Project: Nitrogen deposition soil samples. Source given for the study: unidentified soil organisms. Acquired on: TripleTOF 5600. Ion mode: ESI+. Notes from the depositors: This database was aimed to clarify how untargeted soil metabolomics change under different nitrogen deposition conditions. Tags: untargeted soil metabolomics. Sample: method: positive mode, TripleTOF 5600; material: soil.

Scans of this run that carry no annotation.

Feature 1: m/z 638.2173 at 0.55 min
m/z,RelativeIntensity
46.069,740
46.074,4444
154.960,3395
182.964,4060
241.000,847
296.939,5643
298.947,1886
312.924,1931
408.898,2206
410.946,2212
412.915,4990
418.865,1117
428.947,1130
522.876,3744
524.912,10000
532.807,5038

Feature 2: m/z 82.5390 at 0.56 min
m/z,RelativeIntensity
40.989,1542
41.990,533
42.036,1191
49.989,10000
50.989,1208

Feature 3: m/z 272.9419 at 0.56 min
m/z,RelativeIntensity
84.959,8857
108.962,5146
110.962,4329
112.919,3931
139.921,3159
140.915,10000
140.971,2439
154.969,2559
170.937,1611
182.950,1667
182.959,4446
184.963,5029
185.911,2241
186.917,8428
209.012,2971
214.914,8135
227.023,3096
231.912,2502

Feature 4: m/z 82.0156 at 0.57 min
m/z,RelativeIntensity
40.026,799
40.991,7397
41.030,410
42.039,669
49.990,10000
67.023,908
82.013,756

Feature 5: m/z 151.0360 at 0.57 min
m/z,RelativeIntensity
66.021,2070
68.984,10000
110.010,3225

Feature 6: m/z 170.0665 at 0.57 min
m/z,RelativeIntensity
66.022,1084
68.984,10000
69.985,441
86.993,2556
110.010,1354

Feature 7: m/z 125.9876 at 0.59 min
m/z,RelativeIntensity
40.973,2993
56.966,448
71.952,2778
84.960,10000

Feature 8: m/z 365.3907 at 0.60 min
m/z,RelativeIntensity
84.960,1729
96.931,883
140.917,4229
158.928,665
170.929,2285
214.917,10000
344.876,1354

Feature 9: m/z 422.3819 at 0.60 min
m/z,RelativeIntensity
84.962,1211
140.916,2788
170.928,1196
214.919,10000
344.879,1818

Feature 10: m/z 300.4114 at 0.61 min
m/z,RelativeIntensity
84.960,4651
96.929,923
124.938,632
127.001,421
140.916,9502
158.925,1337
170.927,4155
186.921,2566
198.939,3879
214.916,10000
218.911,745

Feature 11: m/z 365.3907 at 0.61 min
m/z,RelativeIntensity
84.959,1270
96.926,471
140.917,5752
170.927,2683
198.945,501
214.916,10000
232.923,692
344.883,1307

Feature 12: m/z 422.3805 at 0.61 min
m/z,RelativeIntensity
84.961,1118
140.916,1874
158.929,692
170.926,1589
186.924,458
199.943,1266
214.917,10000
344.880,2766
